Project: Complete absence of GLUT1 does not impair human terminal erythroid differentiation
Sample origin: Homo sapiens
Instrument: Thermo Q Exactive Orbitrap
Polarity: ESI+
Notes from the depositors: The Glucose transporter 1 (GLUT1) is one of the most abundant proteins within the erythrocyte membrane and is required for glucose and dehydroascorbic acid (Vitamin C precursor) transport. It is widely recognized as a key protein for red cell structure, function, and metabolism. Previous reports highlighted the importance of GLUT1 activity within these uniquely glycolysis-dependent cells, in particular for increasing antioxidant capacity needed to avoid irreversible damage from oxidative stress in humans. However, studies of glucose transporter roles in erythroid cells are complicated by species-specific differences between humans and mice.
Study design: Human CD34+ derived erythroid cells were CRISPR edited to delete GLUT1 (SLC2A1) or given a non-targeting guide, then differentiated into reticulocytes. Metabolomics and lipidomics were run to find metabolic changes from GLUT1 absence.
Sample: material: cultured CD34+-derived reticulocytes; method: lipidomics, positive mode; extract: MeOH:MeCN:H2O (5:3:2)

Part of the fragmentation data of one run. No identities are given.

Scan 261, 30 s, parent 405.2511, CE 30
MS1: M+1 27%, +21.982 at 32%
|m/z|I|
|-----|-----|
|92.1023|100|
|384.7777|71|
|92.1072|64|
|200.1836|63|
|61.0272|60|
|285.7137|53|
|51.9333|49|

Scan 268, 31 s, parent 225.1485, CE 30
|m/z|I|
|-----|-----|
|225.1482|100|
|142.0349|26|
|119.0191|14|
|161.0657|10|
|160.0452|6|
|179.0763|4|
|137.0296|4|
|101.0088|4|
|124.0244|2|

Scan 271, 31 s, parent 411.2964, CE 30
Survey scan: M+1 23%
|m/z|I|
|-----|-----|
|352.2222|100|
|104.9926|17|
|92.1005|9|
|291.2144|8|
|178.2270|8|
|53.9841|6|

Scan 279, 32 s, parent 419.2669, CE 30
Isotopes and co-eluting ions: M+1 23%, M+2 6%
|m/z|I|
|-----|-----|
|419.2672|100|
|209.1176|33|
|135.0806|26|
|386.6902|20|
|118.0089|20|
|71.9543|20|
|108.1111|19|
|69.0847|16|
|74.0230|16|

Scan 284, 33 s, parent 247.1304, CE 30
|m/z|I|
|-----|-----|
|104.9927|100|
|164.9292|23|
|188.0707|18|
|247.1313|12|
|82.9452|12|
|112.1482|10|
|159.0919|9|

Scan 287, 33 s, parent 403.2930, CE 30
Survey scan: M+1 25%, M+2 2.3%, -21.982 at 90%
|m/z|I|
|-----|-----|
|403.2924|100|
|92.1027|8|
|283.0706|7|
|325.9801|5|
|205.9170|5|
|51.9037|4|

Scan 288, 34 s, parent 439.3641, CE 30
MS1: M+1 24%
|m/z|I|
|-----|-----|
|59.0612|100|
|92.1009|5|
|92.1059|5|
|425.9942|5|
|240.2153|4|

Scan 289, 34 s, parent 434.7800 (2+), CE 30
|m/z|I|
|-----|-----|
|202.1073|100|
|102.0916|70|
|334.7290|63|
|434.7815|55|
|123.1168|43|
|92.1038|40|
|299.0414|30|
|353.2773|30|
|616.4418|27|
|98.8805|26|
|284.1853|26|
|195.8905|25|
|227.0994|24|
|239.1275|24|
|501.4834|24|
|94.5179|22|
|151.8223|22|
|173.5839|21|
|108.7944|20|
|68.6615|20|
|78.8167|20|
|110.7454|19|

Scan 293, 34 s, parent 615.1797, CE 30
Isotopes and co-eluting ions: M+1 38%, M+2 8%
|m/z|I|
|-----|-----|
|615.1783|100|
|92.1037|43|
|105.0066|27|
|61.0083|17|

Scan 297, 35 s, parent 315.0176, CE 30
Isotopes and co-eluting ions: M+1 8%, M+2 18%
|m/z|I|
|-----|-----|
|315.0172|100|
|75.0086|29|
|211.1720|27|
|195.8556|27|
|107.0035|26|

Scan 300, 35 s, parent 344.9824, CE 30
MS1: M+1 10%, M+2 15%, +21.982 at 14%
|m/z|I|
|-----|-----|
|104.9927|100|
|262.9817|33|
|92.1036|25|
|277.8976|15|
|54.0521|12|
|51.0673|11|

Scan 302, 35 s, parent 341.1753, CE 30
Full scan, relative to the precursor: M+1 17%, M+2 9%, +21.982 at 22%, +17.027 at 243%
|m/z|I|
|-----|-----|
|341.1750|100|
|92.1031|23|
|283.0701|18|
|299.0612|13|
|129.9177|9|

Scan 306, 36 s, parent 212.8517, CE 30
|m/z|I|
|-----|-----|
|212.8514|100|
|136.8498|66|
|97.0289|60|
|65.0487|50|

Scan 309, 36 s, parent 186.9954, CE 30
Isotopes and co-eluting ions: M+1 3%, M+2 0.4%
|m/z|I|
|-----|-----|
|104.9926|100|
|98.9845|9|
|140.9946|5|

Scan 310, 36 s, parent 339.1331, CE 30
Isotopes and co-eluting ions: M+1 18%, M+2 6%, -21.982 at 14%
|m/z|I|
|-----|-----|
|339.1330|100|
|92.1034|3|
|138.9123|1|
|51.9517|1|
|83.0774|1|
|62.9507|1|

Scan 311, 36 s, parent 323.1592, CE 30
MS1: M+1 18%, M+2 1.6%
|m/z|I|
|-----|-----|
|323.1589|100|
|109.0285|1|
|127.0388|1|

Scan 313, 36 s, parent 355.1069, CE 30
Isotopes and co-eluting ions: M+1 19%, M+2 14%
|m/z|I|
|-----|-----|
|355.1067|100|
|92.1030|3|
|103.0753|2|
|279.0281|2|
|285.0105|2|
|314.9610|2|
|211.1961|1|
|262.2047|1|
|72.0751|1|

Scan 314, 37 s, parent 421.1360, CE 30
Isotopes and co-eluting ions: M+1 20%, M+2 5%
|m/z|I|
|-----|-----|
|339.1328|100|
|323.1586|10|
|142.9476|6|
|361.1148|5|

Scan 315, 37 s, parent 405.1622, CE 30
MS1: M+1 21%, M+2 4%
|m/z|I|
|-----|-----|
|323.1589|100|

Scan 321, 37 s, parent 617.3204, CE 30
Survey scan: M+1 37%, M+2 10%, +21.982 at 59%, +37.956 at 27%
|m/z|I|
|-----|-----|
|339.1329|100|

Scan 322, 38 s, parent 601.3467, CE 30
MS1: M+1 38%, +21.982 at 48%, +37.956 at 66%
|m/z|I|
|-----|-----|
|323.1590|100|

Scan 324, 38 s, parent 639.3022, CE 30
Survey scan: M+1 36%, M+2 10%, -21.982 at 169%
|m/z|I|
|-----|-----|
|339.1331|100|
|323.1592|8|
|639.3011|7|
|361.1153|6|

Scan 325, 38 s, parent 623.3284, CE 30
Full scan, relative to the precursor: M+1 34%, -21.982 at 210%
|m/z|I|
|-----|-----|
|323.1590|100|
|623.3262|7|
|363.1489|4|

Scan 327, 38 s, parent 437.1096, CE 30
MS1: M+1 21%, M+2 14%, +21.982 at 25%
|m/z|I|
|-----|-----|
|355.1067|100|
|335.1524|33|
|339.1325|16|
|92.1041|13|
|158.9217|9|
|353.1619|9|
|377.0884|6|
|217.9659|4|

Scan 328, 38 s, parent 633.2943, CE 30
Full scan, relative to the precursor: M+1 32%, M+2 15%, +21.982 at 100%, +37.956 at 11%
|m/z|I|
|-----|-----|
|355.1066|100|
|128.9220|4|

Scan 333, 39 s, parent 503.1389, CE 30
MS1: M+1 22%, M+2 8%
|m/z|I|
|-----|-----|
|339.1330|100|
|323.1596|36|
|361.1136|9|
|59.0611|7|
|92.1047|7|
|378.2419|6|
|255.2811|6|
|450.4085|6|
|155.0080|5|
|58.9793|5|

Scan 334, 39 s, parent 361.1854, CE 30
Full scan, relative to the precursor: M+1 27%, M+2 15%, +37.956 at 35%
|m/z|I|
|-----|-----|
|57.0707|100|
|249.0610|95|
|267.0710|90|
|285.0810|71|
|301.1776|49|
|305.1216|35|
|341.1418|33|
|148.0936|19|
|190.2419|18|
|61.9077|16|

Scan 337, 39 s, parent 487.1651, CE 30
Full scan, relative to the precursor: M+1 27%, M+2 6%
|m/z|I|
|-----|-----|
|323.1590|100|
|92.1052|4|

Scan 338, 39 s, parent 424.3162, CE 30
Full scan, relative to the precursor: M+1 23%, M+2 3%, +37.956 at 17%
|m/z|I|
|-----|-----|
|59.0613|100|
|323.1589|49|
|355.1953|35|
|339.1328|23|
|401.1768|21|
|92.1029|18|
|396.0788|15|
|173.8745|14|
|148.8923|14|
|179.0957|14|
|388.0550|14|
|255.9821|13|
|177.9459|13|
|61.9345|13|

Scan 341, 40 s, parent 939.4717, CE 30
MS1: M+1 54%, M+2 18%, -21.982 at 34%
|m/z|I|
|-----|-----|
|92.1023|100|
|934.2534|46|
|348.7294|38|
|390.2997|36|
|80.0388|31|

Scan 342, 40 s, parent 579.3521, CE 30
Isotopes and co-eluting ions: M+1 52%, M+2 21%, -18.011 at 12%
|m/z|I|
|-----|-----|
|422.0670|100|
|512.9800|99|
|120.8538|92|
|79.0663|83|

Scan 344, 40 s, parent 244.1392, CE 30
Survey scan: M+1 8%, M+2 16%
|m/z|I|
|-----|-----|
|119.0191|100|
|161.0658|89|
|142.0347|57|
|179.0761|46|
|137.0293|27|
|101.0087|25|
|160.0457|12|
|124.0250|8|
|92.1034|7|
|143.0553|5|
|184.0810|4|

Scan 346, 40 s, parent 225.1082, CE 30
|m/z|I|
|-----|-----|
|142.0349|100|
|119.0191|50|
|161.0658|38|
|160.0454|24|
|101.0089|18|
|137.0299|16|
|124.0245|15|
|179.0764|14|

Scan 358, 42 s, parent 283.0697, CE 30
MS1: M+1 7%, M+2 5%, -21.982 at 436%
|m/z|I|
|-----|-----|
|283.0694|100|
|107.0493|55|
|149.0590|27|
|92.1021|10|
|186.9200|6|
|177.1722|6|
|57.0709|6|
|225.0420|6|
|243.1157|6|
|162.0184|5|

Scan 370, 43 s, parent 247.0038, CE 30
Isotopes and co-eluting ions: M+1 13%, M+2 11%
|m/z|I|
|-----|-----|
|104.9927|100|
|164.9299|17|
|82.9456|16|
|71.2363|16|
|125.5219|16|
|80.6301|14|

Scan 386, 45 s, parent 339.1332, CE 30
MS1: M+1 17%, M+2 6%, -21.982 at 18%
|m/z|I|
|-----|-----|
|339.1326|100|
|141.9613|22|
|113.9722|21|
|79.0050|19|

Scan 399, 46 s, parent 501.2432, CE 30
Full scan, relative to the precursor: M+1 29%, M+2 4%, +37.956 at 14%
|m/z|I|
|-----|-----|
|419.2402|100|
|226.7693|12|
|378.0701|11|
|59.0611|9|
|169.0337|9|
|55.9285|8|

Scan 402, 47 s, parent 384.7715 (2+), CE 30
|m/z|I|
|-----|-----|
|384.7713|100|
|102.0918|85|
|92.1025|41|
|585.3718|30|
|123.1170|21|
|234.1786|18|
|184.1702|18|
|202.1086|15|
|334.7276|14|
|102.0980|13|
|259.4578|11|
|334.6208|11|
|80.4556|10|
|81.2206|10|
|437.2247|10|
|352.1009|10|
|161.6503|9|
|95.7375|9|
|56.5444|9|
|84.0826|8|
|60.6929|8|

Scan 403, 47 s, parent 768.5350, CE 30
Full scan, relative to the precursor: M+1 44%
|m/z|I|
|-----|-----|
|102.0918|100|
|768.5354|100|
|184.1697|50|
|92.1027|27|
|457.2525|22|
|632.7224|20|
|334.8284|19|

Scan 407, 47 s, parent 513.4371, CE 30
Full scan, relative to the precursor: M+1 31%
|m/z|I|
|-----|-----|
|92.1022|100|
|59.0612|53|
|182.8283|41|
|416.9349|39|
|418.9280|39|
|404.0326|39|
|316.9504|36|
|81.0654|35|

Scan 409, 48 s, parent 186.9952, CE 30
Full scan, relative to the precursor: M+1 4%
|m/z|I|
|-----|-----|
|104.9927|100|
|98.9847|6|
|92.1051|5|

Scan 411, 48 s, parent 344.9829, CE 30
|m/z|I|
|-----|-----|
|104.9926|100|
|262.9817|68|
|92.1022|46|
|189.8008|32|
|245.0620|30|
|117.9996|26|
|103.9975|26|

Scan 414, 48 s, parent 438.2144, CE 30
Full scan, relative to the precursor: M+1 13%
|m/z|I|
|-----|-----|
|92.1030|100|
|59.5322|52|
|190.3788|51|
|98.7913|45|
|111.8088|45|
|73.0270|44|
|76.4622|42|
|73.9427|40|
|58.7570|35|

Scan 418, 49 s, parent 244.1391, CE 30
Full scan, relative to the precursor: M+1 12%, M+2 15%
|m/z|I|
|-----|-----|
|119.0191|100|
|161.0658|91|
|142.0349|62|
|179.0761|53|
|137.0294|29|
|101.0088|24|
|160.0453|20|
|184.0817|9|
|124.0246|8|
|92.1011|4|
|143.0554|4|

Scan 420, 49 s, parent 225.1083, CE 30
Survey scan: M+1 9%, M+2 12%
|m/z|I|
|-----|-----|
|142.0349|100|
|119.0191|56|
|161.0657|38|
|160.0452|22|
|179.0763|19|
|101.0087|18|
|137.0296|18|
|124.0244|12|

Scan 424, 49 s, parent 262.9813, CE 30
|m/z|I|
|-----|-----|
|161.0657|100|
|119.0191|65|
|137.0294|38|
|179.0764|29|
|104.9926|27|
|92.1038|10|
|223.8564|10|

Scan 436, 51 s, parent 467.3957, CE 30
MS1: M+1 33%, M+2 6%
|m/z|I|
|-----|-----|
|59.0612|100|

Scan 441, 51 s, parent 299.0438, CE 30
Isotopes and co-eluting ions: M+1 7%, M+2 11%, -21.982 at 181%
|m/z|I|
|-----|-----|
|299.0430|100|
|92.1029|46|
|90.9132|23|
|131.8481|22|

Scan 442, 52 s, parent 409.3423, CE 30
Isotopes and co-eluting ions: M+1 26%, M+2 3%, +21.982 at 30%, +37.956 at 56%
|m/z|I|
|-----|-----|
|357.2807|100|
|92.1037|61|
|374.3051|60|
|121.1008|49|
|375.2913|38|
|299.3549|38|
|140.8770|29|

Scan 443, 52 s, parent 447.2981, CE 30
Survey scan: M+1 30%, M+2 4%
|m/z|I|
|-----|-----|
|92.1044|100|
|447.2966|88|
|312.0354|60|
|158.0523|56|
|167.8618|55|
|53.0396|53|

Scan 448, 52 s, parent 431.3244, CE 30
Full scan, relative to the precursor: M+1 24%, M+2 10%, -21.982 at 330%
|m/z|I|
|-----|-----|
|431.3253|100|
|165.8175|20|
|209.1137|18|
|301.6743|17|
|324.2495|17|
